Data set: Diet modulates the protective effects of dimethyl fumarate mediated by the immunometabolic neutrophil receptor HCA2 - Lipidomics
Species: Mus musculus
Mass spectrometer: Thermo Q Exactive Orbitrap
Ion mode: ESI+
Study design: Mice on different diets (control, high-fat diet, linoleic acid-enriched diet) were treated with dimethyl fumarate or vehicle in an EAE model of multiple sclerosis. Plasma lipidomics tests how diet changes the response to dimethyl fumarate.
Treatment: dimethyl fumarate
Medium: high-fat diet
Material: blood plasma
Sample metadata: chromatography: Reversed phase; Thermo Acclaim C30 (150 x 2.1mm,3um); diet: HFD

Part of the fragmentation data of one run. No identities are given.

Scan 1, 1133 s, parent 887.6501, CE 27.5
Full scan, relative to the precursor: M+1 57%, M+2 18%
85.0808  41
91.9483  100
91.9544  94
141.1249  45
175.8909  48
184.0749  80
750.1158  57

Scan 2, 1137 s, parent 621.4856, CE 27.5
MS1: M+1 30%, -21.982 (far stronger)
67.0547  40
71.0268  27
81.0705  34
91.9533  100
101.0240  29
103.8559  32
314.3535  41

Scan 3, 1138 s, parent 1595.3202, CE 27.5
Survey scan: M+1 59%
116.4559  6
192.3855  8
296.9826  9
396.4455  10
539.8806  10
541.4294  19
603.4305  10
795.6562  59
796.6525  42
821.6724  100
822.6720  70

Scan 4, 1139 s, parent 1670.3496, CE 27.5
118.5068  8
136.8877  7
175.3535  12
190.7548  11
190.8459  10
235.7764  13
288.6265  16
331.7766  11
398.9686  17
519.4485  18
620.1365  17
821.6683  65
871.6811  100
1241.6021  21
1421.8481  18

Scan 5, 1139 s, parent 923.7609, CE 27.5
66.0645  12
77.0520  12
77.9828  13
78.9566  12
91.9487  38
91.9548  35
97.8771  14
106.8763  15
626.4290  15
883.5526  17
923.7592  100

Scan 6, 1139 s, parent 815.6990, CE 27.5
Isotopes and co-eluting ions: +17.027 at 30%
62.9559  4
67.0544  7
81.0703  7
91.9500  21
95.0861  15
95.9411  5
109.1016  10
184.0740  100
519.4395  27
599.5027  12
635.7823  5
734.1942  5

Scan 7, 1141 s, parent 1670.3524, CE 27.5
174.8428  15
190.1278  15
247.1440  16
284.7010  17
351.1902  18
384.2362  19
452.8649  23
519.4460  21
821.6721  49
822.6769  39
871.6826  100
872.6810  56
991.8107  24
1018.5296  30

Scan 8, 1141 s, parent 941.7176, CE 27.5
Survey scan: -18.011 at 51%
91.9475  14
91.9537  45
99.0136  5
182.8508  6
184.0733  8
247.8045  6
317.2097  100
319.2255  9
404.1806  8
637.4801  24
659.4654  8
941.7258  71

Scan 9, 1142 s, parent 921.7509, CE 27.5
91.9486  25
91.9548  23
109.1022  9
181.1248  9
203.9106  8
244.1228  11
319.2264  33
521.6484  12
577.8839  10
639.4934  26
733.5181  11
740.5784  12
921.7454  100

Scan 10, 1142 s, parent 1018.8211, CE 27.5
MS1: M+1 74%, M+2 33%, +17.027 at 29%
81.0990  5
91.9508  19
183.9637  6
243.0632  6
282.2799  100
310.3107  24
535.7992  6
921.5422  7

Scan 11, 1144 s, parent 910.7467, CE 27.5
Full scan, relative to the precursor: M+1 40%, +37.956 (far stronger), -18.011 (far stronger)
91.9499  100
313.2729  29
346.9772  22
363.9528  23
444.7595  29
550.4760  24

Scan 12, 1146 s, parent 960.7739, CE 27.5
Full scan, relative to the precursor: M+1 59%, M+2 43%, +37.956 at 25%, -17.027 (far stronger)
91.0535  27
91.9488  100
91.9549  65
121.0862  29
150.0772  34
341.3212  33
459.8601  33
460.9968  41
780.1345  42

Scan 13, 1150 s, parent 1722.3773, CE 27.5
155.4164  5
162.8531  5
184.0908  6
323.8131  8
599.6977  8
821.6723  32
923.7144  100

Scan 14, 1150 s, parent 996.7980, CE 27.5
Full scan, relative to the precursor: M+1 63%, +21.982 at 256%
85.0412  36
91.0544  46
91.9534  100
105.8708  41

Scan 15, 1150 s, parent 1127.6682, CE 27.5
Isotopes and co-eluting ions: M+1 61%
90.9769  89
91.9498  100
91.9560  18
158.9645  78
226.9525  24
405.4925  12
412.7149  13
616.4150  16
639.5234  15
923.7164  19

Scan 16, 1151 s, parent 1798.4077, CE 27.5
137.6263  22
141.2531  26
161.1601  34
204.5073  36
231.0078  28
282.1927  39
302.7684  38
319.4991  36
822.5521  36
850.9764  41
897.6971  61
898.7028  66
923.7120  100
924.7216  94
973.7213  45

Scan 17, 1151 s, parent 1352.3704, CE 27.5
226.1680  88
241.8817  78
359.0283  83
365.1681  85
442.7670  74
473.1338  75
507.9718  81
533.6467  85
645.1093  71
748.6672  80
905.1899  100
1013.1865  81

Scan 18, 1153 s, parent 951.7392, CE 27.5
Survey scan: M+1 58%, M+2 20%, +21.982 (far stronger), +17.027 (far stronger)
77.8849  43
81.0703  51
87.8611  45
91.0548  62
91.9492  100
105.0706  68
119.0859  65
119.8590  59
171.1177  48
201.0697  52
287.2355  64
351.1271  57
424.3896  53
753.1362  55

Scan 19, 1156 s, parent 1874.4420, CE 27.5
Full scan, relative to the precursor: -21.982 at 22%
139.5750  9
141.8782  8
240.3152  12
261.8229  12
669.4888  42
923.7154  72
924.7240  42
973.7245  100
974.7327  62
1195.4250  20

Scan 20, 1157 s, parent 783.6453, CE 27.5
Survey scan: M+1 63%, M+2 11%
56.0324  12
91.9487  49
91.9550  30
97.9613  11
152.8450  15
157.8221  12
166.0400  12
184.0741  82
266.7178  13
291.9299  15
292.9509  13
406.6883  14
739.6232  15
783.6525  100

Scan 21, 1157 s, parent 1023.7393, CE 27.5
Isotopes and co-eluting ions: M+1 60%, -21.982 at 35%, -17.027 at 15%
89.8757  18
91.9501  100
139.0069  22
201.9389  20
616.7769  21
688.0972  24
695.4942  35
765.9934  26
1023.7309  82

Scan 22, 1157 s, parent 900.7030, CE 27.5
91.9513  47
184.0742  100
315.2041  16
363.2214  15
900.7040  81

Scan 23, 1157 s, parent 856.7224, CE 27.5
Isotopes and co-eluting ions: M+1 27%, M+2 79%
71.0859  29
91.9472  35
91.9525  100
184.0741  41
205.8641  22
403.7314  21
442.3087  24
850.9468  29

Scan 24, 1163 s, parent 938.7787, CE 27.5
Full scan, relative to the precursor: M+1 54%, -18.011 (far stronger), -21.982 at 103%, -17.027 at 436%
91.9540  100
95.0861  44
210.8038  40
242.0320  37

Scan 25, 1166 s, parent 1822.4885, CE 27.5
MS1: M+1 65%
133.1010  28
141.3112  11
163.1484  22
203.1795  34
262.6666  16
269.2270  26
323.7853  17
337.2749  100
438.7543  18
459.2051  19
597.4910  65
598.4937  28
599.5077  57
600.5057  18
623.5093  45
654.8720  19
821.1620  20

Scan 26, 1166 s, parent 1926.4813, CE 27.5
136.6946  7
143.5293  7
159.9937  7
233.2091  10
244.7665  8
669.4819  24
678.5457  10
695.5070  19
859.3771  12
949.7338  54
999.7496  100

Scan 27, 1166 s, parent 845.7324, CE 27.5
81.0699  31
91.9488  100
91.9549  70
95.0858  45
206.2276  29
595.6155  35
720.8665  33

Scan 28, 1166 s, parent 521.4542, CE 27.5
57.0704  60
67.0547  43
69.0703  49
71.0859  65
81.0703  68
83.0860  36
85.1009  29
91.9490  64
91.9546  54
93.0369  59
95.0858  100
97.1015  69
109.1019  74
111.0152  38
120.1599  31
121.1012  36
135.1165  37
137.1340  38
141.8546  38
183.1763  50
198.9527  42
227.7880  37
314.6952  38
521.4495  81

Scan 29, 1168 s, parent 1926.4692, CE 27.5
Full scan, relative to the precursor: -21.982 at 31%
161.3409  7
165.1627  7
203.2074  8
645.4922  22
669.4866  29
671.5112  13
691.2394  13
695.5094  30
949.7338  56
950.7325  22
999.7460  100
1000.7582  52

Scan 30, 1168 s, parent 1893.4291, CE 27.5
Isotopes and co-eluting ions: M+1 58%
132.1662  45
144.9769  42
168.1302  44
183.6165  58
239.2009  54
328.5170  62
374.4910  61
411.1530  63
553.3141  63
984.7597  69
1117.9000  100
1456.3372  93

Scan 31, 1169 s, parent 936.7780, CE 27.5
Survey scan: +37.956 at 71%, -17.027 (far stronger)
91.9518  100
112.8915  17
123.9086  17
489.6805  20
585.8160  20

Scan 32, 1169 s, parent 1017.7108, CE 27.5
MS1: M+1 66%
81.0700  2
91.9475  4
91.9537  9
95.0858  4
105.0700  3
115.1516  3
119.0858  3
126.1344  3
337.2744  6
473.7047  3
546.6670  3
598.1085  3
623.5038  10
645.4901  33
669.4886  12
832.2333  3
949.7283  100

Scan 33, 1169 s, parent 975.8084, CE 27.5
91.9520  100
163.1480  23
229.1085  23
643.4662  35
671.5056  77
695.4930  35
697.5149  28
877.8940  24

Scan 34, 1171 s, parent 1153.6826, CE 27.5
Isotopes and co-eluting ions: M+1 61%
90.9770  100
91.9528  19
100.1077  6
158.9645  88
163.8914  6
226.9530  20
233.1688  7
476.8713  8
487.2484  9
757.6723  7
809.9183  8
949.7210  21
980.4963  8

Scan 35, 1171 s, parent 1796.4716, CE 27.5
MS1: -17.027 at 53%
155.1423  43
169.8660  47
337.2756  84
358.8466  68
366.2022  62
372.5645  69
511.9353  63
623.5069  100
714.9210  62

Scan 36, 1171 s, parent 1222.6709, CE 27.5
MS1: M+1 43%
85.0066  14
90.9772  38
91.9516  100
120.1253  17
158.9647  42
226.9525  64
351.8959  18
950.7212  44

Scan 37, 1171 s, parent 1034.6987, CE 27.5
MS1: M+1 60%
91.9527  100
166.1420  11
207.8042  10
303.2106  11
385.4559  12
645.4859  20
657.4892  11
816.7876  11
944.0319  13
949.7235  45

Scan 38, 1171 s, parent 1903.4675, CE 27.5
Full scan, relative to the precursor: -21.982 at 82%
137.5979  17
139.5577  19
142.8634  17
155.0844  16
162.0284  22
163.7350  20
170.0930  18
212.6982  27
212.8210  23
220.1368  22
297.1493  28
645.4902  51
949.7241  100
950.7313  47
963.4256  32
975.7460  89
976.7474  70
984.5527  39
1797.8910  35

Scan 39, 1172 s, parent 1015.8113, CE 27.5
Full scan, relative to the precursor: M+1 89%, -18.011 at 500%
88.0755  28
91.9518  100
227.8899  24
255.2199  25
282.8140  27
289.9515  31
376.4128  30
387.1169  25
437.5380  30
444.6780  27

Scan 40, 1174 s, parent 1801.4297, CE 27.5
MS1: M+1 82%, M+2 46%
602.3311  12
608.3725  11
645.4888  37
735.3509  13
873.6945  21
874.7023  23
924.7095  13
949.7256  100
950.7364  37
980.7352  11
